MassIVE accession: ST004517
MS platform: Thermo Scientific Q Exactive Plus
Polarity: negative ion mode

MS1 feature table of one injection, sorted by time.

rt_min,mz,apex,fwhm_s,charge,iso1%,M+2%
0.98,207.088,8.6e4,8,-,-,-
1.00,116.929,4.9e5,23,-,-,-
1.00,218.103,4.4e5,8,1,11,-
1.00,227.140,1.3e5,10,-,-,-
1.02,344.135,8.9e4,8,-,-,-
1.03,248.033,1.8e5,8,-,-,-
1.07,158.979,2.6e5,5,1,10,14
1.07,145.098,2.0e5,7,-,-,-
1.14,146.966,1.5e5,10,-,-,-
1.15,207.931,4.0e5,12,-,-,-
1.16,198.936,3.8e5,16,-,-,-
1.17,146.939,1.3e5,14,-,-,-
1.18,190.929,2.2e5,14,-,-,-
1.20,235.926,3.9e5,10,1,5,2
1.27,218.067,1.0e6,3,-,-,-
1.27,547.188,8.9e5,2,-,-,-
1.27,152.023,8.4e5,2,-,-,-
1.27,138.020,8.4e5,2,-,-,-
1.27,114.056,8.1e5,3,-,-,-
1.27,216.051,8.1e5,3,-,-,-
1.27,189.052,7.7e5,3,-,-,-
1.27,292.104,7.7e5,3,-,-,-
1.27,116.072,7.7e5,6,-,-,-
1.27,643.172,7.6e5,3,-,-,-
1.27,119.035,7.5e5,3,-,-,-
1.27,419.131,7.3e5,2,-,-,-
1.27,250.075,7.3e5,2,-,-,-
1.27,407.131,7.2e5,2,-,-,-
1.27,545.172,7.2e5,2,-,-,-
1.27,189.040,7.0e5,3,-,-,-
1.27,389.084,7.0e5,2,-,-,-
1.27,261.007,6.8e5,2,-,-,-
1.27,347.073,6.8e5,2,-,-,-
1.27,234.062,6.7e5,3,-,-,-
1.27,238.072,6.7e5,3,-,-,-
1.27,200.056,6.6e5,3,-,-,-
1.27,328.079,6.6e5,3,-,-,-
1.27,185.093,6.6e5,3,-,-,-
1.27,159.030,6.5e5,3,-,-,-
1.27,405.115,6.3e5,2,-,-,-
1.27,372.105,6.2e5,2,-,-,-
1.27,228.099,6.2e5,3,-,-,-
1.27,366.094,6.1e5,2,-,-,-
1.27,207.051,6.1e5,3,-,-,-
1.27,201.088,5.9e5,3,-,-,-
1.27,154.015,5.9e5,3,-,-,-
1.27,181.995,5.8e5,2,-,-,-
1.27,103.040,5.6e5,3,-,-,-
1.27,190.018,5.1e5,3,-,-,-
1.27,515.125,5.0e5,2,-,-,-
1.27,220.083,5.0e5,3,-,-,-
1.27,388.100,4.9e5,2,-,-,-
1.27,85.029,4.9e5,3,-,-,-
1.27,164.058,4.8e5,2,-,-,-
1.27,629.240,4.6e5,2,-,-,-
1.27,206.997,4.5e5,2,-,-,-
1.27,184.073,4.4e5,3,-,-,-
1.27,185.057,4.4e5,3,-,-,-
1.27,353.073,4.4e5,3,-,-,-
1.27,209.013,4.3e5,2,-,-,-
1.27,690.246,4.3e5,2,-,-,-
1.27,185.046,4.3e5,3,-,-,-
1.27,407.167,4.3e5,2,-,-,-
1.27,166.015,4.3e5,2,-,-,-
1.27,295.049,4.3e5,4,-,-,-
1.27,232.046,4.1e5,3,-,-,-
1.27,275.089,3.9e5,3,-,-,-
1.27,643.256,3.9e5,3,-,-,-
1.27,258.062,3.9e5,3,-,-,-
1.27,187.036,3.9e5,3,-,-,-
1.27,321.083,3.9e5,3,-,-,-
1.27,187.072,3.8e5,3,-,-,-
1.27,175.072,3.8e5,3,-,-,-
1.27,165.023,3.8e5,2,-,-,-
1.27,158.046,3.8e5,3,-,-,-
1.27,108.020,3.7e5,2,-,-,-
1.27,347.110,3.6e5,2,-,-,-
1.27,216.088,3.6e5,3,-,-,-
1.27,221.067,3.6e5,3,-,-,-
1.27,139.051,3.5e5,3,-,-,-
1.27,94.030,3.5e5,2,-,-,-
1.27,534.157,3.5e5,2,-,-,-
1.27,188.093,3.4e5,3,-,-,-
1.27,365.073,3.3e5,2,-,-,-
1.27,306.083,3.3e5,3,-,-,-
1.27,301.104,3.3e5,2,-,-,-
1.27,154.999,3.2e5,2,-,-,-
1.27,203.020,3.2e5,2,-,-,-
1.27,242.115,3.2e5,2,-,-,-
1.27,292.068,3.2e5,2,-,-,-
1.27,256.094,3.1e5,2,-,-,-
1.27,110.025,3.0e5,3,-,-,-
1.27,246.062,3.0e5,3,-,-,-
1.27,126.020,3.0e5,3,-,-,-
1.27,230.031,3.0e5,2,-,-,-
1.27,192.034,3.0e5,2,-,-,-
1.27,503.162,2.9e5,2,-,-,-
1.27,435.127,2.9e5,3,-,-,-
1.27,231.062,2.9e5,2,-,-,-
1.27,219.051,2.8e5,3,-,-,-
1.27,92.025,2.8e5,3,-,-,-
1.27,544.189,2.7e5,2,-,-,-
1.27,171.078,2.7e5,3,-,-,-
1.27,190.072,2.7e5,3,-,-,-
1.27,355.088,2.6e5,3,-,-,-
1.27,171.030,2.4e5,2,-,-,-
1.27,248.023,2.4e5,2,-,-,-
1.27,236.078,2.3e5,3,-,-,-
1.27,487.168,2.3e5,3,-,-,-
1.27,615.261,2.3e5,2,-,-,-
1.27,236.060,2.3e5,3,-,-,-
1.27,330.131,2.2e5,2,-,-,-
1.27,112.040,2.2e5,3,-,-,-
1.27,362.120,2.2e5,2,-,-,-
1.27,116.035,2.2e5,3,-,-,-
1.27,278.088,2.2e5,2,-,-,-
1.27,447.173,2.2e5,2,-,-,-
1.27,251.078,2.2e5,3,-,-,-
1.27,249.062,2.1e5,3,-,-,-
1.27,242.078,2.1e5,3,-,-,-
1.27,561.203,2.1e5,2,-,-,-
1.27,136.028,2.1e5,3,-,-,-
1.27,245.078,2.0e5,3,-,-,-
1.27,201.124,2.0e5,3,-,-,-
1.27,279.108,2.0e5,3,-,-,-
1.27,278.124,2.0e5,2,-,-,-
1.27,364.125,2.0e5,2,-,-,-
1.27,291.083,2.0e5,3,-,-,-
1.27,262.093,2.0e5,3,-,-,-
1.27,273.110,2.0e5,2,-,-,-
1.27,330.942,2.0e5,3,-,-,-
1.27,233.067,1.9e5,4,-,-,-
1.27,318.131,1.9e5,3,-,-,-
1.27,278.034,1.9e5,3,-,-,-
1.27,198.041,1.9e5,3,-,-,-
1.27,248.077,1.8e5,5,-,-,-
1.27,181.018,1.8e5,3,-,-,-
1.27,217.035,1.8e5,4,-,-,-
1.27,375.105,1.8e5,2,-,-,-
1.27,176.056,1.7e5,3,-,-,-
1.27,213.052,1.7e5,2,-,-,-
1.27,189.031,1.7e5,2,-,-,-
1.27,235.046,1.7e5,3,-,-,-
1.27,301.068,1.6e5,5,-,-,-
1.27,171.041,1.6e5,6,-,-,-
1.27,303.120,1.6e5,3,-,-,-
1.27,237.062,1.6e5,3,-,-,-
1.27,325.114,1.6e5,2,-,-,-
1.27,155.010,1.6e5,4,-,-,-
1.27,304.067,1.6e5,2,-,-,-
1.27,265.057,1.5e5,2,-,-,-
1.27,203.068,1.5e5,3,-,-,-
1.27,221.030,1.5e5,3,-,-,-
1.27,308.099,1.5e5,3,-,-,-
1.27,261.073,1.5e5,3,-,-,-
1.27,332.110,1.5e5,2,-,-,-
1.27,93.046,1.4e5,2,-,-,-
1.27,320.099,1.4e5,2,-,-,-
1.27,276.072,1.4e5,5,-,-,-
1.27,280.050,1.4e5,3,-,-,-
1.27,418.146,1.4e5,2,-,-,-
1.27,323.098,1.3e5,3,-,-,-
1.27,369.104,1.3e5,3,-,-,-
1.27,190.036,1.3e5,3,-,-,-
1.27,300.120,1.3e5,3,-,-,-
1.27,337.078,1.2e5,2,-,-,-
1.27,224.056,1.2e5,3,-,-,-
1.27,274.057,1.2e5,2,-,-,-
1.27,262.057,1.2e5,4,-,-,-
1.27,127.051,1.1e5,3,-,-,-
1.27,244.094,1.1e5,3,-,-,-
1.27,332.146,1.1e5,3,-,-,-
1.27,127.004,1.1e5,3,-,-,-
1.27,231.051,1.1e5,3,-,-,-
1.27,220.029,1.1e5,2,-,-,-
1.27,331.115,1.1e5,4,-,-,-
1.27,265.068,1.0e5,4,-,-,-
1.27,201.040,1.0e5,3,-,-,-
1.27,315.167,1.0e5,3,-,-,-
1.27,316.115,9.6e4,3,-,-,-
1.27,237.044,9.5e4,4,-,-,-
1.27,126.056,9.3e4,3,-,-,-
1.27,367.125,9.0e4,3,-,-,-
1.27,311.099,8.7e4,5,-,-,-
1.28,399.151,9.8e5,5,1,16,-
1.28,130.051,5.8e5,4,-,-,-
1.28,343.173,3.6e5,5,-,-,-
1.28,253.039,2.4e5,3,-,-,-
1.28,457.216,2.4e5,3,-,-,-
1.28,279.039,2.0e5,5,-,-,-
1.28,239.059,1.9e5,5,-,-,-
1.28,339.093,1.4e5,3,-,-,-
1.28,217.083,1.3e5,5,-,-,-
1.28,287.088,1.2e5,9,-,-,-
1.28,143.035,1.1e5,9,-,-,-
1.28,262.039,1.1e5,4,-,-,-
1.28,302.088,1.0e5,3,-,-,-
1.28,234.044,9.9e4,3,-,-,-
1.28,313.141,9.8e4,5,-,-,-
1.28,139.004,9.6e4,3,-,-,-
1.28,263.077,8.5e4,6,-,-,-
1.28,164.039,8.1e4,5,-,-,-
1.30,306.058,8.1e5,7,1,22,-
1.30,213.124,3.7e5,6,-,-,-
1.30,386.204,2.1e5,3,-,-,-
1.30,230.067,2.1e5,8,-,-,-
1.30,373.209,1.3e5,3,-,-,-
1.30,182.046,1.0e5,7,-,-,-
1.30,224.093,9.2e4,5,-,-,-
1.31,195.033,1.8e5,5,-,-,-
1.31,222.045,1.6e5,3,-,-,-
1.32,178.087,5.5e5,3,-,-,-
1.32,144.067,3.3e5,5,-,-,-
1.32,170.046,2.9e5,5,-,-,-
1.32,588.214,2.6e5,3,-,-,-
1.32,432.126,2.5e5,4,-,-,-
1.32,173.082,1.6e5,4,-,-,-
1.34,305.099,4.1e5,5,1,11,-
1.34,302.052,2.4e5,4,-,-,-
1.34,411.108,1.6e5,4,-,-,-
1.34,264.028,1.4e5,6,-,-,-
1.34,214.022,9.7e4,8,-,-,-
1.34,567.196,7.8e4,5,-,-,-
1.35,424.136,4.4e5,4,1,23,-
1.35,248.054,1.9e5,6,-,-,-
1.35,93.034,1.4e5,4,-,-,-
1.35,218.013,1.2e5,8,-,-,-
1.35,187.025,1.2e5,7,-,-,-
1.35,222.077,1.1e5,5,-,-,-
1.35,276.054,8.0e4,5,-,-,-
1.36,218.067,9.5e5,5,1,9,4
1.36,203.104,8.9e5,4,1,9,-
1.36,383.122,7.4e5,4,1,20,-
1.36,399.096,7.4e5,4,1,22,-
1.36,303.083,4.8e5,5,1,12,-
1.36,226.072,4.5e5,5,1,12,-
1.36,596.133,3.9e5,4,1,33,22
1.36,231.135,3.6e5,5,-,-,-
1.36,163.040,3.5e5,4,-,-,-
1.36,280.086,3.3e5,4,1,14,-
1.36,181.064,2.3e5,4,-,-,-
1.36,236.060,2.2e5,4,-,-,-
1.36,119.050,1.8e5,4,-,-,-
1.36,211.109,1.7e5,8,-,-,-
1.36,325.997,1.6e5,6,-,-,-
1.36,177.077,1.3e5,5,-,-,-
1.36,327.131,1.3e5,5,-,-,-
1.36,604.142,1.3e5,3,-,-,-
1.36,461.065,1.2e5,4,-,-,-
1.36,334.005,1.2e5,6,-,-,-
1.36,506.063,1.1e5,4,-,-,-
1.36,324.989,1.1e5,6,-,-,-
1.36,360.130,9.8e4,5,-,-,-
1.36,370.994,9.7e4,5,-,-,-
1.36,199.072,9.7e4,5,-,-,-
1.36,367.000,9.0e4,5,-,-,-
1.36,312.095,8.7e4,4,-,-,-
1.36,272.089,8.4e4,6,-,-,-
1.36,332.099,8.3e4,9,-,-,-
1.38,462.147,6.3e5,9,-,-,-
1.38,340.140,5.7e5,4,1,17,-
1.38,165.023,2.7e5,5,-,-,-
1.38,463.159,2.3e5,5,-,-,-
1.38,408.141,1.9e5,5,-,-,-
1.38,270.110,1.6e5,5,-,-,-
1.38,257.078,1.3e5,6,-,-,-
1.38,389.120,1.3e5,6,-,-,-
1.38,296.077,1.0e5,5,-,-,-
1.38,448.147,8.3e4,5,-,-,-
1.39,205.072,1.0e6,4,1,8,-
1.39,174.077,6.6e5,6,1,8,-
1.39,223.028,2.2e5,9,-,-,-
1.39,517.177,1.7e5,4,-,-,-
1.39,365.072,1.1e5,6,-,-,-
1.40,186.077,2.6e5,7,-,-,-
1.40,87.045,1.7e5,5,-,-,-
1.40,515.162,1.0e5,5,-,-,-
1.41,163.007,9.8e5,5,1,6,5
1.41,186.114,1.7e5,5,-,-,-
1.41,230.115,1.4e5,5,-,-,-
1.41,219.077,1.4e5,4,-,-,-
1.43,254.070,7.3e5,5,1,10,-
1.43,343.078,2.9e5,4,1,15,-
1.43,231.015,1.5e5,3,-,-,-
1.43,383.084,1.3e5,5,-,-,-
1.43,244.130,9.9e4,7,-,-,-
1.43,316.115,9.0e4,5,-,-,-
1.44,187.109,4.6e5,11,1,11,-
1.44,398.095,2.8e5,4,-,-,-
1.45,179.002,3.2e5,7,-,-,-
1.45,260.023,2.3e5,5,-,-,-
1.45,359.031,1.5e5,5,-,-,-
1.45,274.950,1.4e5,4,-,-,-
1.45,373.038,1.3e5,4,-,-,-
1.46,113.024,4.2e5,6,1,6,-
1.46,87.045,2.9e5,5,-,-,-
1.46,379.172,1.0e5,13,-,-,-
1.46,360.038,8.7e4,4,-,-,-
1.46,315.033,8.0e4,5,-,-,-
1.47,292.104,9.0e5,6,1,14,-
1.47,204.088,4.7e5,6,1,9,-
1.47,145.051,2.3e5,6,-,-,-
1.47,741.208,1.3e5,4,-,-,-
1.48,232.083,4.7e5,5,1,9,-
1.48,99.009,4.4e5,6,-,-,-
1.48,328.090,4.1e5,5,1,11,-
1.48,345.080,2.5e5,6,1,10,-
1.48,91.004,1.8e5,179,-,-,-
1.48,85.029,1.2e5,6,-,-,-
1.48,611.181,1.2e5,4,-,-,-
1.48,456.184,1.1e5,4,-,-,-
1.48,283.081,1.1e5,4,-,-,-
1.48,565.175,1.0e5,3,-,-,-
1.48,302.033,1.0e5,6,-,-,-
1.48,318.061,9.1e4,6,-,-,-
1.48,310.041,8.4e4,4,-,-,-
1.48,469.132,8.0e4,3,-,-,-
1.48,788.246,7.9e4,4,-,-,-
1.49,345.094,7.9e5,4,1,13,-
1.49,385.100,5.5e5,4,1,18,-
1.49,505.132,5.1e5,4,1,23,-
1.49,550.165,3.2e5,4,1,18,-
1.49,358.162,3.0e5,4,1,16,-
1.49,100.040,3.0e5,17,-,-,-
1.49,510.159,1.7e5,3,1,21,-
1.49,246.062,1.4e5,6,-,-,-
1.49,340.067,1.4e5,5,-,-,-
1.49,375.104,8.7e4,4,-,-,-
1.49,432.120,8.0e4,7,-,-,-
1.49,668.190,8.0e4,3,-,-,-
1.49,381.133,8.0e4,13,-,-,-
1.50,162.020,6.1e5,6,1,9,-
1.50,490.121,5.7e5,4,1,20,-
1.50,160.040,3.1e5,6,-,-,-
1.50,450.115,2.8e5,4,1,17,-
1.50,445.089,2.8e5,4,1,25,-
1.50,535.154,2.7e5,4,1,26,-
1.50,150.056,2.2e5,6,-,-,-
1.50,495.148,2.0e5,4,1,20,-
1.50,186.041,1.8e5,6,-,-,-
1.50,401.167,1.7e5,4,-,-,-
1.50,189.088,1.7e5,5,-,-,-
1.50,441.174,1.5e5,4,-,-,-
1.50,176.035,1.4e5,6,-,-,-
1.50,773.235,1.1e5,3,-,-,-
1.50,396.141,8.3e4,4,-,-,-
1.50,440.167,8.2e4,3,-,-,-
1.50,613.160,7.6e4,5,-,-,-
1.51,218.067,5.6e5,6,-,-,-
1.51,330.069,2.7e5,8,1,9,-
1.51,453.090,1.7e5,4,1,21,-
1.51,263.044,1.5e5,8,-,-,-
1.51,268.071,1.3e5,6,-,-,-
1.51,177.023,1.2e5,11,-,-,-
1.51,445.193,1.1e5,4,-,-,-
1.51,408.057,1.0e5,4,-,-,-
1.51,413.084,1.0e5,4,-,-,-
1.51,485.200,8.8e4,4,-,-,-
1.51,317.099,8.0e4,5,-,-,-
1.52,185.009,6.1e5,5,1,8,-
1.52,200.056,2.0e5,13,-,-,-
1.52,196.025,1.7e5,6,-,-,-
1.52,414.210,1.5e5,7,-,-,-
1.52,361.125,1.3e5,9,1,21,-
1.52,408.097,8.9e4,6,-,-,-
1.52,139.004,8.4e4,5,-,-,-
1.55,284.026,3.1e5,13,1,10,11
1.55,283.068,2.5e5,5,-,-,-
1.55,230.067,1.5e5,6,-,-,-
1.55,208.061,1.0e5,6,-,-,-
1.56,290.063,8.5e5,8,1,10,-
1.56,213.088,4.3e5,6,1,11,-
1.56,185.093,3.3e5,5,1,9,-
1.56,313.163,1.6e5,5,-,-,-
1.57,294.094,1.5e5,4,-,-,-
1.58,827.328,4.7e5,12,1,36,11
1.58,144.030,1.7e5,6,-,-,-
1.58,308.110,1.0e5,5,-,-,-
1.60,147.066,1.0e6,11,1,6,-
1.60,188.056,5.8e5,6,1,9,-
1.60,173.045,1.5e5,18,-,-,-
1.60,781.321,1.4e5,11,1,40,-
1.60,306.058,1.2e5,7,-,-,-
1.60,216.051,9.7e4,10,-,-,-
1.60,228.099,1.1e5,14,-,-,-
1.60,352.162,8.7e4,5,-,-,-
1.60,325.114,7.6e4,5,-,-,-
1.61,259.130,8.8e5,6,1,11,-
1.61,157.051,4.4e5,11,-,-,-
1.61,361.107,4.4e5,7,1,16,30
1.61,491.193,3.1e5,6,1,24,-
1.61,369.114,2.0e5,7,1,18,-
1.61,198.075,1.8e5,6,-,-,-
1.61,576.282,1.8e5,5,1,31,-
1.61,360.099,1.5e5,10,-,-,-
1.61,317.021,1.2e5,6,-,-,-
1.61,175.061,1.1e5,11,-,-,-
1.61,207.087,8.0e4,41,-,-,-
1.63,281.099,6.2e5,9,-,-,-
1.63,276.018,4.8e5,12,1,8,-
